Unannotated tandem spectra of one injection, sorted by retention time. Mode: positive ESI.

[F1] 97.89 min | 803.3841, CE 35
mz | intensity
--- | ---
271.088 | 100.0
379.350 | 2.5
403.258 | 2.4
653.459 | 4.9
671.333 | 62.3
784.667 | 8.7
785.640 | 8.8

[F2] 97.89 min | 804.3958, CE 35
mz | intensity
--- | ---
271.114 | 100.0
272.076 | 10.9
313.184 | 2.7
383.149 | 2.3
403.193 | 3.0
651.388 | 2.1
653.583 | 4.6
655.363 | 2.4
671.344 | 54.9
672.484 | 13.0
698.975 | 2.2
785.710 | 9.5
786.567 | 7.1

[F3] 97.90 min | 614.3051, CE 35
mz | intensity
--- | ---
221.129 | 7.3
267.113 | 5.8
268.069 | 10.6
269.027 | 17.7
270.201 | 5.1
281.094 | 6.6
282.098 | 6.7
283.215 | 10.3
284.156 | 6.7
355.160 | 28.9
356.142 | 49.2
357.144 | 100.0
358.119 | 64.0
359.185 | 25.1
553.564 | 6.2
595.508 | 23.6
596.522 | 15.6
597.362 | 11.9

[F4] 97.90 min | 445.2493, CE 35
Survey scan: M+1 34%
mz | intensity
--- | ---
261.173 | 15.8
305.063 | 20.8
306.174 | 22.4
307.134 | 100.0
344.235 | 15.6
357.332 | 17.8
358.386 | 15.7
371.325 | 39.2
372.326 | 29.4
373.334 | 29.1
374.278 | 21.1
383.286 | 54.1
391.449 | 38.5
399.335 | 49.6
401.421 | 15.2
426.474 | 28.5
427.380 | 66.0
429.270 | 49.2

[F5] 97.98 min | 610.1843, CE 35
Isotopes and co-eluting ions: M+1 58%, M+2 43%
mz | intensity
--- | ---
221.139 | 6.6
267.045 | 19.4
281.093 | 8.9
284.923 | 2.8
355.099 | 100.0
370.998 | 4.0
415.135 | 2.3
577.013 | 2.9
591.523 | 3.1

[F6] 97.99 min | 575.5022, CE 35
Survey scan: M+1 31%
mz | intensity
--- | ---
245.165 | 22.4
263.298 | 62.7
293.304 | 16.0
313.328 | 17.0
375.253 | 20.2
445.357 | 15.0
461.225 | 18.1
487.388 | 35.5
501.507 | 19.6
513.775 | 20.6
515.466 | 43.6
516.528 | 20.2
517.552 | 42.9
531.524 | 19.8
539.618 | 17.6
547.041 | 16.6
557.072 | 100.0
557.775 | 70.9

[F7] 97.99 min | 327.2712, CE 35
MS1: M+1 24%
mz | intensity
--- | ---
129.049 | 6.9
143.156 | 5.3
155.051 | 6.0
169.062 | 4.5
213.065 | 8.4
214.229 | 5.3
227.152 | 6.5
228.141 | 4.7
249.217 | 10.5
250.224 | 7.3
270.338 | 8.8
281.252 | 4.8
282.291 | 6.4
285.259 | 5.7
286.270 | 60.6
300.328 | 5.4
309.251 | 83.5
310.346 | 100.0

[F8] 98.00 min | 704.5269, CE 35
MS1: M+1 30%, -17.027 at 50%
mz | intensity
--- | ---
310.151 | 11.4
391.758 | 9.7
441.767 | 9.2
536.465 | 17.5
557.056 | 9.5
560.467 | 10.7
620.461 | 9.7
643.103 | 25.8
644.977 | 12.2
645.710 | 12.6
650.319 | 16.7
658.024 | 13.3
658.831 | 20.0
659.743 | 10.2
676.242 | 12.1
685.788 | 62.5
686.540 | 100.0
687.443 | 14.8

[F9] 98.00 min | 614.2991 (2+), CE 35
mz | intensity
--- | ---
221.015 | 8.0
267.011 | 14.7
268.099 | 7.9
269.079 | 15.6
270.084 | 9.2
283.145 | 12.0
355.130 | 35.2
356.224 | 54.2
357.096 | 100.0
358.095 | 75.6
359.091 | 39.9
373.125 | 9.0
530.570 | 7.8
567.571 | 9.1
579.856 | 7.4
595.537 | 22.5
596.544 | 20.0
597.462 | 14.5

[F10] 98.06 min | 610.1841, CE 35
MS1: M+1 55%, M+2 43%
mz | intensity
--- | ---
221.128 | 5.4
267.058 | 18.5
281.126 | 8.4
284.952 | 2.7
355.071 | 100.0
371.021 | 4.4
577.034 | 2.6
591.552 | 2.2

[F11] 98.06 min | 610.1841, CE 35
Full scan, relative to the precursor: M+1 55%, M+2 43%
mz | intensity
--- | ---
221.057 | 5.9
267.054 | 17.3
268.105 | 4.3
281.094 | 9.4
282.093 | 2.2
285.002 | 3.4
355.124 | 100.0
356.107 | 27.5
371.002 | 5.3
592.506 | 2.0

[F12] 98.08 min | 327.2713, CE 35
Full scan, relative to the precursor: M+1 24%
mz | intensity
--- | ---
129.065 | 6.4
155.050 | 5.5
213.138 | 7.3
214.125 | 4.8
227.040 | 7.9
228.131 | 5.0
249.159 | 8.8
250.197 | 5.7
268.178 | 25.7
270.300 | 7.1
281.193 | 6.3
282.326 | 4.5
285.309 | 9.3
286.288 | 65.2
291.265 | 6.9
292.264 | 4.7
309.239 | 93.6
310.268 | 100.0

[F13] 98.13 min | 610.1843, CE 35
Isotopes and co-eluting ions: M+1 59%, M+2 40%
mz | intensity
--- | ---
221.115 | 4.3
267.008 | 16.2
268.067 | 2.5
281.073 | 9.5
284.921 | 3.1
355.108 | 100.0
356.132 | 27.0
370.978 | 4.2

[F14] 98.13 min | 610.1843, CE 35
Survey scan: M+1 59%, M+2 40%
mz | intensity
--- | ---
221.124 | 6.9
267.046 | 16.6
268.001 | 11.0
269.137 | 6.8
281.094 | 7.9
282.145 | 6.4
283.130 | 3.8
284.936 | 3.4
355.119 | 84.9
356.118 | 100.0
357.195 | 45.5
371.099 | 3.1
372.075 | 4.8
373.049 | 2.9
567.225 | 3.4
577.869 | 3.5
593.465 | 7.2
594.532 | 3.3

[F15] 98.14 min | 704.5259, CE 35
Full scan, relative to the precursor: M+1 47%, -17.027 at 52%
mz | intensity
--- | ---
264.899 | 7.5
367.189 | 7.4
516.590 | 8.3
537.625 | 8.6
557.839 | 13.7
561.362 | 11.3
591.767 | 10.3
615.273 | 8.9
626.522 | 7.8
640.986 | 8.5
645.836 | 8.4
646.870 | 9.6
660.603 | 13.6
673.699 | 14.4
685.448 | 17.3
686.503 | 100.0
687.572 | 29.5
688.638 | 7.2

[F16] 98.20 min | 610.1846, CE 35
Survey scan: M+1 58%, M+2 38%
mz | intensity
--- | ---
221.067 | 5.6
267.070 | 16.8
268.052 | 3.4
281.105 | 10.5
282.190 | 2.3
284.965 | 2.6
355.108 | 100.0
356.108 | 27.1
370.983 | 4.2
576.907 | 2.3
592.656 | 2.5

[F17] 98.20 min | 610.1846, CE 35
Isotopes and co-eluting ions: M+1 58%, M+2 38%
mz | intensity
--- | ---
221.068 | 7.1
222.027 | 4.1
267.048 | 21.4
268.026 | 12.4
269.066 | 8.0
281.115 | 9.8
282.177 | 7.7
283.097 | 5.1
284.814 | 3.7
355.171 | 100.0
356.123 | 97.3
357.121 | 59.7
371.055 | 4.7
372.026 | 4.3
567.531 | 3.7
577.967 | 4.3
579.183 | 3.6
593.621 | 8.1

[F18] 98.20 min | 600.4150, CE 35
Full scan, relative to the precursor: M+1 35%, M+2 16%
mz | intensity
--- | ---
207.194 | 15.6
233.147 | 16.6
236.301 | 13.0
255.196 | 13.8
267.261 | 12.9
347.288 | 19.7
362.258 | 20.2
365.278 | 12.3
415.224 | 40.6
439.450 | 21.9
549.572 | 18.1
554.413 | 20.9
564.198 | 39.5
567.451 | 24.3
581.437 | 64.2
582.536 | 100.0
583.533 | 16.1
585.561 | 15.8

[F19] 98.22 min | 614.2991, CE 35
mz | intensity
--- | ---
266.989 | 13.0
268.144 | 10.2
269.113 | 16.3
270.089 | 11.2
271.071 | 6.8
283.201 | 10.1
355.097 | 40.1
356.050 | 48.6
357.075 | 100.0
358.131 | 79.5
359.120 | 28.7
373.057 | 8.8
415.352 | 9.4
578.318 | 7.3
583.559 | 8.6
595.462 | 20.9
596.402 | 14.9
597.285 | 15.2

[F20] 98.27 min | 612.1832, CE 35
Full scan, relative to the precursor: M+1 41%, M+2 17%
mz | intensity
--- | ---
221.111 | 7.1
222.112 | 3.9
267.083 | 16.2
268.099 | 12.0
269.120 | 8.0
281.151 | 12.0
282.117 | 6.9
283.177 | 4.2
284.929 | 3.0
355.090 | 91.8
356.144 | 100.0
357.134 | 42.1
371.022 | 4.2
372.060 | 4.4
567.349 | 5.7
578.064 | 3.1
593.441 | 4.3
594.435 | 2.9

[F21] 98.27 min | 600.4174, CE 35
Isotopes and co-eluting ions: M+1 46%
mz | intensity
--- | ---
255.237 | 31.8
273.151 | 18.9
285.260 | 19.0
295.302 | 19.4
311.339 | 21.5
344.332 | 20.3
347.422 | 22.7
360.378 | 23.0
365.256 | 21.2
407.374 | 16.7
415.370 | 23.0
554.395 | 20.7
563.066 | 19.5
564.072 | 37.1
567.518 | 20.8
581.507 | 87.8
582.521 | 100.0
583.531 | 22.9

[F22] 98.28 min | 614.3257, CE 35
mz | intensity
--- | ---
267.096 | 11.1
268.096 | 16.5
269.105 | 22.1
283.182 | 14.1
308.982 | 7.5
355.069 | 43.3
356.161 | 49.3
357.092 | 100.0
358.098 | 84.8
359.052 | 48.1
374.116 | 7.6
483.383 | 9.0
553.447 | 9.7
567.600 | 10.0
569.650 | 7.8
595.438 | 35.1
596.491 | 27.4
597.573 | 25.1

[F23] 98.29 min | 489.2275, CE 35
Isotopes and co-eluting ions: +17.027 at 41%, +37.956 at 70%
mz | intensity
--- | ---
185.163 | 5.3
207.196 | 8.9
209.091 | 6.6
229.075 | 8.6
233.018 | 3.7
247.086 | 7.4
263.296 | 3.7
265.237 | 4.9
293.014 | 17.8
369.181 | 14.0
383.180 | 31.0
401.154 | 100.0
418.511 | 5.4
429.448 | 5.9
431.319 | 4.5
443.330 | 5.3
470.457 | 11.6
471.467 | 22.8

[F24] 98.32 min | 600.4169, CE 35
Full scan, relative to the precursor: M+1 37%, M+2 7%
mz | intensity
--- | ---
255.241 | 18.8
273.096 | 14.0
289.025 | 15.0
342.205 | 14.7
345.304 | 16.7
347.410 | 17.2
360.333 | 28.1
361.394 | 17.3
362.292 | 19.3
365.309 | 31.2
415.379 | 21.2
439.387 | 19.6
502.374 | 15.5
549.513 | 19.6
564.596 | 35.2
567.520 | 18.5
581.496 | 85.9
582.497 | 100.0

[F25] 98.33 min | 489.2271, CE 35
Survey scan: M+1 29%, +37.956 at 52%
mz | intensity
--- | ---
202.904 | 4.1
207.168 | 6.4
209.256 | 9.6
229.070 | 16.9
233.130 | 3.6
247.144 | 8.7
265.178 | 6.7
293.105 | 26.1
368.746 | 3.3
369.360 | 15.9
383.295 | 44.9
401.208 | 100.0
417.805 | 3.3
418.765 | 3.6
429.403 | 8.0
431.442 | 4.6
453.384 | 4.1
471.441 | 19.5

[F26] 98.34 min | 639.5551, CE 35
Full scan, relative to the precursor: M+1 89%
mz | intensity
--- | ---
205.011 | 6.1
282.192 | 14.8
369.397 | 8.4
371.424 | 15.5
372.425 | 7.9
377.022 | 5.8
387.276 | 23.2
389.235 | 100.0
390.235 | 22.7
406.316 | 19.5
407.049 | 51.1
408.078 | 8.8
594.666 | 20.6
595.441 | 5.8
611.677 | 20.4
612.606 | 10.7
621.594 | 75.3
622.569 | 45.6

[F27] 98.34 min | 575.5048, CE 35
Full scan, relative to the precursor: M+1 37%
mz | intensity
--- | ---
221.216 | 19.4
239.162 | 12.9
245.261 | 13.0
263.255 | 45.0
313.279 | 20.5
319.378 | 31.1
375.450 | 12.4
403.384 | 15.1
487.398 | 21.7
501.899 | 12.1
515.566 | 40.2
517.486 | 50.8
521.514 | 12.2
529.314 | 13.0
531.487 | 22.5
539.717 | 16.6
556.909 | 62.1
557.532 | 100.0

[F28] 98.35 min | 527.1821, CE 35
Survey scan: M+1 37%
mz | intensity
--- | ---
177.076 | 5.3
220.956 | 5.4
309.280 | 8.8
327.157 | 71.9
328.315 | 9.0
365.194 | 13.7
383.423 | 5.7
423.404 | 6.2
439.275 | 9.8
441.339 | 6.5
467.385 | 5.2
477.310 | 8.1
484.450 | 8.6
495.223 | 14.5
498.382 | 5.6
508.602 | 36.9
509.371 | 100.0
510.311 | 8.1

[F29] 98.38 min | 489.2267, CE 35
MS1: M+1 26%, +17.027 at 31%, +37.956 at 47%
mz | intensity
--- | ---
157.058 | 3.7
191.193 | 4.3
203.016 | 5.9
207.088 | 8.9
209.204 | 8.3
229.062 | 14.3
231.047 | 3.5
233.019 | 3.7
247.067 | 8.3
262.971 | 5.4
265.053 | 7.4
293.111 | 22.7
369.244 | 17.3
383.271 | 32.3
401.070 | 100.0
429.498 | 5.3
470.410 | 9.3
471.367 | 24.4

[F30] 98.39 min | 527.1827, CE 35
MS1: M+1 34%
mz | intensity
--- | ---
327.263 | 85.6
351.338 | 5.1
365.237 | 5.4
439.355 | 10.2
441.334 | 11.3
442.352 | 7.3
443.442 | 4.7
463.442 | 6.3
467.406 | 5.6
477.367 | 8.1
484.471 | 5.1
490.818 | 5.3
491.517 | 5.8
495.270 | 17.8
498.457 | 8.8
508.479 | 39.3
509.375 | 100.0
510.409 | 9.6

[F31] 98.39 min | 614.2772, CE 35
mz | intensity
--- | ---
221.164 | 7.4
267.116 | 9.0
268.120 | 11.0
269.100 | 13.6
270.160 | 7.4
281.132 | 8.0
283.079 | 9.4
355.123 | 36.1
356.137 | 64.6
357.125 | 100.0
358.145 | 83.3
359.234 | 24.2
373.167 | 6.6
545.550 | 6.6
567.628 | 9.1
595.489 | 32.1
596.508 | 21.9
597.395 | 16.9

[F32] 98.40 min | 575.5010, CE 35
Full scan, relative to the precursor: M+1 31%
mz | intensity
--- | ---
239.049 | 22.7
263.303 | 37.8
305.329 | 11.7
319.228 | 33.8
367.208 | 15.8
377.427 | 11.7
443.299 | 13.2
445.524 | 21.2
501.446 | 24.6
513.527 | 14.7
515.068 | 19.3
515.741 | 14.5
517.428 | 31.1
529.680 | 17.8
543.336 | 20.0
556.688 | 34.6
557.564 | 100.0
558.419 | 13.1

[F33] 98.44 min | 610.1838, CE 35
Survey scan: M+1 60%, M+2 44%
mz | intensity
--- | ---
221.083 | 5.0
267.113 | 18.0
281.061 | 8.0
284.966 | 3.0
355.097 | 100.0
371.065 | 4.1
577.033 | 2.3
591.551 | 2.7

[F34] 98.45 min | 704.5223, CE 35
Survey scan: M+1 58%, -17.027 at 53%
mz | intensity
--- | ---
359.357 | 11.2
450.887 | 11.6
522.400 | 8.2
535.476 | 8.2
538.398 | 8.8
541.814 | 7.9
548.556 | 10.6
551.503 | 7.6
561.886 | 8.0
573.865 | 18.2
574.520 | 24.9
583.618 | 23.5
645.528 | 8.9
646.792 | 28.7
673.755 | 13.9
685.726 | 100.0
686.606 | 21.4
687.480 | 18.5

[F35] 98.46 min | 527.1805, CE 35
mz | intensity
--- | ---
221.219 | 7.2
282.892 | 5.1
309.284 | 5.4
327.259 | 62.0
383.363 | 5.5
399.263 | 4.8
439.442 | 4.8
463.337 | 4.9
467.288 | 4.7
469.298 | 7.2
477.313 | 8.8
481.352 | 6.7
483.450 | 5.0
484.425 | 4.8
495.205 | 14.9
508.360 | 28.2
509.360 | 100.0
510.477 | 5.6

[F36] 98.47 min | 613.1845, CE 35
mz | intensity
--- | ---
221.118 | 5.1
222.137 | 2.9
267.056 | 15.0
268.203 | 7.6
269.151 | 10.7
270.058 | 3.7
281.109 | 7.6
282.099 | 5.1
283.112 | 5.0
355.128 | 55.2
356.183 | 46.4
357.127 | 100.0
358.167 | 19.9
370.938 | 2.9
373.017 | 4.8
578.996 | 4.4
594.614 | 9.1
595.669 | 6.4

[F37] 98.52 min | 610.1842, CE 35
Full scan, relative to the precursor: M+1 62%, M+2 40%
mz | intensity
--- | ---
221.133 | 5.2
267.108 | 18.9
281.074 | 9.2
284.965 | 2.3
355.090 | 100.0
371.068 | 4.5
415.121 | 2.4
489.085 | 2.1
549.513 | 2.6
577.182 | 2.5
591.495 | 3.5

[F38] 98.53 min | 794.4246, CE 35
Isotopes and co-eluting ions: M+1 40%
mz | intensity
--- | ---
281.327 | 4.3
310.097 | 4.8
467.286 | 9.0
485.404 | 3.7
543.883 | 7.8
544.541 | 17.6
564.284 | 4.9
629.538 | 9.6
647.430 | 100.0
664.714 | 7.7
665.389 | 42.0
701.407 | 4.1
719.432 | 57.7
733.590 | 8.7
748.398 | 3.9
761.599 | 6.5
775.591 | 16.8
776.509 | 24.2

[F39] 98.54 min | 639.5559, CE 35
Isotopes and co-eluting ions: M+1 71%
mz | intensity
--- | ---
249.063 | 10.4
282.229 | 48.6
369.310 | 17.5
370.367 | 11.0
371.329 | 24.3
373.423 | 7.8
387.276 | 32.3
389.340 | 100.0
390.400 | 25.8
406.894 | 87.1
407.877 | 23.5
429.845 | 7.8
576.601 | 8.0
594.657 | 60.7
611.692 | 24.9
612.646 | 10.7
621.604 | 87.2
622.539 | 51.9

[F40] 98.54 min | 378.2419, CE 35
mz | intensity
--- | ---
133.975 | 9.7
180.059 | 7.5
182.138 | 27.3
202.178 | 9.7
208.121 | 13.8
210.070 | 54.2
212.169 | 7.7
224.133 | 62.1
225.145 | 65.8
226.136 | 100.0
227.177 | 7.6
238.148 | 6.0
252.081 | 8.6
278.236 | 11.4
294.286 | 8.1
336.354 | 5.7
350.421 | 9.2
359.309 | 9.8

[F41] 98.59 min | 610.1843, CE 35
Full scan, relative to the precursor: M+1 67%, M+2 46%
mz | intensity
--- | ---
221.097 | 5.4
251.017 | 2.1
267.047 | 17.9
281.158 | 10.2
285.013 | 2.4
355.174 | 100.0
371.158 | 4.4
415.192 | 2.3
591.526 | 2.3

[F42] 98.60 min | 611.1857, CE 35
mz | intensity
--- | ---
221.063 | 4.8
267.013 | 15.8
268.099 | 5.3
281.074 | 9.4
282.069 | 2.2
285.042 | 3.0
355.084 | 100.0
356.183 | 29.2
370.968 | 4.6
577.093 | 2.5

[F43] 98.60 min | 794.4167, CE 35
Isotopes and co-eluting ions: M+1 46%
mz | intensity
--- | ---
417.353 | 6.1
467.225 | 11.1
485.654 | 5.7
519.357 | 6.7
544.536 | 16.5
593.563 | 5.9
629.528 | 9.4
646.812 | 23.6
647.440 | 100.0
661.522 | 4.9
664.714 | 13.5
665.474 | 45.9
719.543 | 59.1
733.679 | 5.9
734.625 | 6.6
762.628 | 5.9
775.597 | 15.6
776.478 | 31.9

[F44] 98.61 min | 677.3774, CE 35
mz | intensity
--- | ---
336.319 | 11.6
359.428 | 8.0
403.265 | 8.2
419.208 | 7.5
423.451 | 7.3
489.477 | 13.7
530.427 | 8.5
548.141 | 19.1
577.880 | 9.8
589.034 | 10.0
614.657 | 8.3
618.807 | 8.4
619.798 | 13.8
631.585 | 11.2
633.769 | 8.4
641.497 | 26.1
658.747 | 48.1
659.522 | 100.0

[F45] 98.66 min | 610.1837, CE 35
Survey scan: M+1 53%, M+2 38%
mz | intensity
--- | ---
221.052 | 7.2
267.093 | 16.2
268.148 | 3.2
281.136 | 8.7
282.193 | 2.6
284.947 | 2.8
355.146 | 100.0
356.225 | 26.0
371.024 | 4.3
415.130 | 2.2

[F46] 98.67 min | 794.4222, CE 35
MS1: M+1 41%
mz | intensity
--- | ---
310.212 | 4.3
417.370 | 4.8
485.312 | 7.5
519.545 | 4.1
544.502 | 19.7
572.192 | 4.5
629.539 | 10.4
646.748 | 10.9
647.546 | 100.0
663.528 | 4.1
664.680 | 10.2
665.390 | 61.5
718.669 | 5.9
719.471 | 63.8
733.574 | 7.3
775.763 | 13.1
776.548 | 24.8
777.556 | 4.8

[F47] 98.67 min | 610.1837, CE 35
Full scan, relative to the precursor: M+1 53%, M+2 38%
mz | intensity
--- | ---
221.073 | 8.7
222.090 | 2.9
267.028 | 21.1
268.093 | 10.3
269.090 | 7.7
281.151 | 11.7
282.144 | 8.0
283.160 | 3.9
284.899 | 3.8
355.140 | 95.4
356.163 | 100.0
357.183 | 47.7
371.114 | 5.2
372.043 | 5.3
490.198 | 2.6
577.928 | 4.5
593.708 | 5.1
594.560 | 3.2

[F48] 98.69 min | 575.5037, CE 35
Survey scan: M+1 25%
mz | intensity
--- | ---
175.161 | 11.5
239.130 | 22.3
319.320 | 42.5
443.315 | 17.6
475.433 | 11.3
487.448 | 10.6
501.480 | 30.3
513.282 | 18.2
515.504 | 16.7
517.516 | 37.8
519.411 | 16.6
531.809 | 19.1
539.510 | 11.2
540.594 | 13.2
543.709 | 10.3
556.468 | 45.6
557.465 | 100.0
558.796 | 19.2

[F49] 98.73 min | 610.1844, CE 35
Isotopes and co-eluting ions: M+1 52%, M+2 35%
mz | intensity
--- | ---
221.126 | 5.9
267.008 | 17.7
268.059 | 3.7
281.099 | 8.5
282.086 | 2.2
284.928 | 2.4
355.134 | 100.0
356.126 | 28.4
371.010 | 4.6
576.970 | 2.0

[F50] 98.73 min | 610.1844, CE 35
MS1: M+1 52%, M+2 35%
mz | intensity
--- | ---
221.100 | 6.8
222.167 | 5.4
267.035 | 16.4
268.023 | 10.5
269.108 | 6.4
281.092 | 10.1
282.176 | 8.5
283.155 | 3.2
285.040 | 3.0
355.117 | 83.1
356.125 | 100.0
357.199 | 40.8
371.058 | 4.5
372.048 | 5.2
577.899 | 3.4
579.128 | 2.4
593.503 | 5.8
594.558 | 3.6

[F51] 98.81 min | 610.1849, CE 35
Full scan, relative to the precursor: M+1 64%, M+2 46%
mz | intensity
--- | ---
221.073 | 6.6
222.101 | 4.6
266.980 | 20.9
268.047 | 11.1
269.125 | 6.8
281.086 | 11.7
282.076 | 7.7
283.183 | 3.8
284.952 | 2.7
355.138 | 96.2
356.139 | 100.0
357.123 | 45.5
370.990 | 4.0
371.969 | 4.6
372.954 | 2.8
577.962 | 4.5
593.419 | 5.9
594.299 | 3.9

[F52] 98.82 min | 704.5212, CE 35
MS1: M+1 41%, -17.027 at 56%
mz | intensity
--- | ---
335.246 | 15.1
465.425 | 14.1
549.322 | 13.8
568.313 | 58.6
569.479 | 17.5
574.342 | 15.1
575.575 | 23.8
605.442 | 13.6
640.473 | 16.1
656.522 | 14.3
660.665 | 14.9
668.963 | 14.9
672.374 | 20.9
673.426 | 38.0
676.844 | 15.2
685.752 | 91.1
686.679 | 100.0
687.488 | 37.5

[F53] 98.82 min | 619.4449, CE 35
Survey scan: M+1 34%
mz | intensity
--- | ---
389.379 | 3.9
409.373 | 100.0
447.483 | 8.0
473.273 | 3.5
489.221 | 4.1
500.727 | 4.4
505.540 | 7.5
515.618 | 4.7
557.543 | 3.6
558.767 | 6.4
559.710 | 9.8
561.610 | 3.5
575.505 | 3.3
583.418 | 6.0
587.465 | 11.6
600.701 | 17.4
601.485 | 25.4
602.524 | 4.8

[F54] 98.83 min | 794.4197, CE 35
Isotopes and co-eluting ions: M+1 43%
mz | intensity
--- | ---
417.402 | 6.3
467.433 | 12.4
485.568 | 6.0
519.070 | 5.6
544.325 | 19.8
545.383 | 6.7
572.349 | 5.6
630.425 | 10.4
647.411 | 100.0
648.465 | 63.6
665.268 | 65.6
666.335 | 27.8
718.980 | 6.7
719.592 | 34.8
720.513 | 28.4
733.226 | 6.2
776.481 | 19.8
777.543 | 18.7

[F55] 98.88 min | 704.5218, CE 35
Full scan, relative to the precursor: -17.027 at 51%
mz | intensity
--- | ---
435.483 | 12.4
464.147 | 9.1
521.346 | 7.1
535.442 | 7.8
568.603 | 31.2
569.405 | 16.3
575.641 | 11.8
586.840 | 10.4
601.919 | 8.2
615.504 | 14.2
628.898 | 13.7
646.828 | 16.7
656.671 | 7.1
661.615 | 8.0
663.176 | 8.0
685.675 | 28.5
686.654 | 100.0
687.668 | 15.2

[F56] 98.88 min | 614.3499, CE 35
mz | intensity
--- | ---
221.123 | 10.9
267.073 | 13.5
268.081 | 11.2
269.112 | 17.9
283.098 | 12.4
355.272 | 29.3
356.193 | 39.5
357.153 | 100.0
358.097 | 70.2
359.152 | 46.6
415.334 | 13.0
525.179 | 7.8
567.575 | 7.9
568.633 | 9.5
583.433 | 10.6
595.491 | 38.9
596.450 | 34.3
597.387 | 84.6

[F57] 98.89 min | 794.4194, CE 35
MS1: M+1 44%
mz | intensity
--- | ---
296.969 | 6.0
417.241 | 5.8
467.319 | 4.6
468.376 | 4.4
485.361 | 7.9
544.438 | 15.5
545.645 | 9.7
572.259 | 6.2
629.546 | 4.3
647.398 | 100.0
648.367 | 49.1
649.119 | 4.4
665.258 | 65.2
666.348 | 25.6
719.502 | 45.6
720.465 | 20.2
776.461 | 19.9
777.484 | 22.0

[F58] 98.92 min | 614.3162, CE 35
mz | intensity
--- | ---
223.245 | 9.5
268.001 | 10.9
269.005 | 20.8
270.152 | 9.1
271.151 | 12.6
282.145 | 9.6
283.235 | 9.5
355.289 | 36.7
356.193 | 47.3
357.161 | 100.0
358.124 | 81.4
359.181 | 31.7
415.329 | 17.4
568.429 | 18.3
583.341 | 12.8
595.594 | 29.0
596.797 | 52.2
597.518 | 57.3

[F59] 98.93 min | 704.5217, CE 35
mz | intensity
--- | ---
423.374 | 15.9
465.477 | 19.9
512.617 | 15.2
550.738 | 18.7
561.803 | 18.6
569.044 | 21.4
571.943 | 15.5
575.650 | 33.9
601.622 | 29.3
640.218 | 14.9
642.563 | 18.3
645.753 | 23.8
657.772 | 29.8
672.173 | 20.9
677.950 | 21.3
685.712 | 63.7
686.659 | 100.0
687.622 | 18.2

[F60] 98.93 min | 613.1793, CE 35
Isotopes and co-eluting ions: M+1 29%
mz | intensity
--- | ---
221.002 | 5.8
222.118 | 3.7
267.046 | 12.4
268.142 | 8.8
269.112 | 11.4
281.147 | 7.9
282.224 | 4.7
283.192 | 5.7
284.908 | 4.0
355.142 | 67.9
356.204 | 59.7
357.085 | 100.0
358.147 | 20.7
372.421 | 4.0
373.128 | 6.5
578.874 | 5.1
594.678 | 8.9
595.533 | 5.8

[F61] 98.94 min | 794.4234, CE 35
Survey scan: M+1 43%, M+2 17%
mz | intensity
--- | ---
274.303 | 7.0
309.981 | 5.7
485.485 | 6.3
486.544 | 5.0
544.392 | 20.2
545.335 | 6.2
572.293 | 6.1
573.323 | 5.3
629.458 | 6.9
647.387 | 100.0
648.367 | 38.5
665.324 | 67.9
666.366 | 10.7
719.581 | 52.3
720.589 | 25.3
776.487 | 20.8
777.553 | 25.2
778.759 | 5.7

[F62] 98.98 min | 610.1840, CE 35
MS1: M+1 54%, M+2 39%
mz | intensity
--- | ---
221.165 | 4.5
267.108 | 18.4
281.176 | 12.2
285.036 | 3.0
355.177 | 100.0
371.059 | 4.0
415.198 | 2.2
577.118 | 2.3
591.478 | 2.7

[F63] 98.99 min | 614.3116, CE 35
mz | intensity
--- | ---
267.088 | 11.9
268.003 | 8.7
269.059 | 10.0
270.104 | 8.4
271.218 | 10.6
281.137 | 11.9
282.098 | 9.7
283.199 | 8.4
355.241 | 32.1
356.093 | 52.7
357.165 | 100.0
358.104 | 77.3
359.073 | 23.7
375.108 | 8.3
479.101 | 9.2
595.480 | 35.6
596.515 | 25.6
597.333 | 51.5

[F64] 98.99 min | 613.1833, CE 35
mz | intensity
--- | ---
221.090 | 5.1
222.047 | 3.9
223.120 | 3.3
267.022 | 14.4
268.086 | 9.1
269.029 | 12.0
281.087 | 8.8
282.097 | 5.8
283.092 | 7.8
355.121 | 55.8
356.183 | 60.3
357.117 | 100.0
358.196 | 18.7
373.028 | 6.9
417.148 | 3.8
579.115 | 4.0
594.632 | 11.6
595.539 | 9.5

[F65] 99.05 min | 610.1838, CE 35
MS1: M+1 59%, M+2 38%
mz | intensity
--- | ---
221.108 | 5.1
267.069 | 19.4
281.165 | 9.3
285.044 | 2.5
355.092 | 100.0
371.051 | 4.9
415.174 | 2.4
577.101 | 2.9
591.533 | 4.5
592.443 | 2.5

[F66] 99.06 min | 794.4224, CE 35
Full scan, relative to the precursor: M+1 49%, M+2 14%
mz | intensity
--- | ---
405.366 | 5.4
416.923 | 5.7
466.919 | 7.4
485.279 | 8.1
519.509 | 4.4
544.399 | 21.7
572.307 | 10.1
629.535 | 6.6
646.911 | 41.2
647.572 | 100.0
663.997 | 5.2
665.206 | 58.7
701.540 | 5.1
718.414 | 6.3
719.520 | 58.6
734.550 | 5.4
775.640 | 12.4
776.634 | 39.2

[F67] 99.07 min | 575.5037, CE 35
mz | intensity
--- | ---
175.046 | 14.2
239.058 | 10.9
263.222 | 33.8
365.278 | 12.4
411.304 | 7.6
445.302 | 8.7
487.426 | 14.1
515.474 | 23.9
516.747 | 17.6
517.589 | 14.7
529.352 | 14.6
531.476 | 8.8
539.551 | 15.5
543.841 | 14.1
547.364 | 7.8
556.591 | 22.0
557.569 | 100.0
558.628 | 7.4

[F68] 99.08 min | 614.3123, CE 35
mz | intensity
--- | ---
221.153 | 15.9
268.053 | 11.5
269.143 | 19.0
271.125 | 12.7
282.279 | 11.1
283.131 | 13.3
355.163 | 21.7
356.087 | 50.9
357.077 | 100.0
358.111 | 71.9
359.166 | 31.7
375.137 | 36.5
415.277 | 21.0
479.216 | 35.9
583.381 | 21.5
595.550 | 34.3
596.583 | 40.9
597.456 | 79.2

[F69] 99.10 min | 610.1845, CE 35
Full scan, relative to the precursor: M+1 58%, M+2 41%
mz | intensity
--- | ---
221.097 | 6.0
267.086 | 17.1
281.148 | 8.7
284.900 | 4.1
355.132 | 100.0
371.057 | 4.5
415.155 | 2.1
577.002 | 2.4
591.585 | 4.6

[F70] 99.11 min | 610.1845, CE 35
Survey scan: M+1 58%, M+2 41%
mz | intensity
--- | ---
221.103 | 5.2
267.016 | 15.5
268.034 | 4.4
281.094 | 10.2
282.220 | 2.2
284.988 | 3.4
355.136 | 100.0
356.114 | 27.0
371.034 | 5.3
576.972 | 2.2
592.565 | 2.9
593.513 | 2.5

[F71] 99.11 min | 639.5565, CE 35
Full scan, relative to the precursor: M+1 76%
mz | intensity
--- | ---
219.142 | 4.9
369.219 | 8.1
371.359 | 14.0
373.315 | 6.0
387.365 | 11.1
389.281 | 54.8
407.180 | 30.0
429.718 | 7.8
533.357 | 5.3
563.625 | 9.7
565.094 | 5.8
579.467 | 4.9
581.588 | 12.8
595.429 | 13.5
603.561 | 11.0
611.624 | 21.3
620.748 | 27.8
621.612 | 100.0

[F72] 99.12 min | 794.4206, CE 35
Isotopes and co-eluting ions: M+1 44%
mz | intensity
--- | ---
297.348 | 5.4
310.063 | 5.2
417.323 | 7.7
485.439 | 5.4
521.570 | 4.8
531.415 | 4.0
543.895 | 4.0
544.629 | 16.6
572.291 | 3.9
629.417 | 11.9
646.564 | 21.1
647.526 | 100.0
665.242 | 60.0
718.691 | 5.4
719.620 | 46.9
748.119 | 4.9
775.785 | 21.3
776.609 | 20.9

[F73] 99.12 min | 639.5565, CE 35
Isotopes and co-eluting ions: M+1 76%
mz | intensity
--- | ---
247.117 | 7.8
282.289 | 35.3
369.443 | 13.4
371.301 | 17.3
372.365 | 8.8
387.276 | 10.8
389.269 | 100.0
390.362 | 23.9
406.862 | 74.7
408.016 | 11.5
581.520 | 20.0
582.553 | 9.3
594.666 | 50.9
604.501 | 7.5
611.585 | 31.7
612.701 | 10.8
621.576 | 84.5
622.468 | 65.4

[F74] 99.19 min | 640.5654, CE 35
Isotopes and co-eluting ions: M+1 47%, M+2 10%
mz | intensity
--- | ---
205.128 | 5.2
282.254 | 46.2
369.365 | 9.4
370.689 | 5.2
387.250 | 13.4
389.277 | 100.0
390.393 | 14.9
406.866 | 65.9
407.953 | 8.3
467.384 | 4.0
563.384 | 3.5
581.527 | 8.7
582.595 | 4.1
594.718 | 56.5
611.629 | 16.7
612.683 | 8.9
621.575 | 78.6
622.598 | 34.2

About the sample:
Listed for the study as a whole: Petroselinum crispum, blank sample
Acquired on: LTQ-FT (Thermo Fisher Scientific)
This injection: treatment: cultivation shelf grown, 34S labeled; organism: Petroselinum crispum; tissue: root
Title: LC-MS analysis of parsley
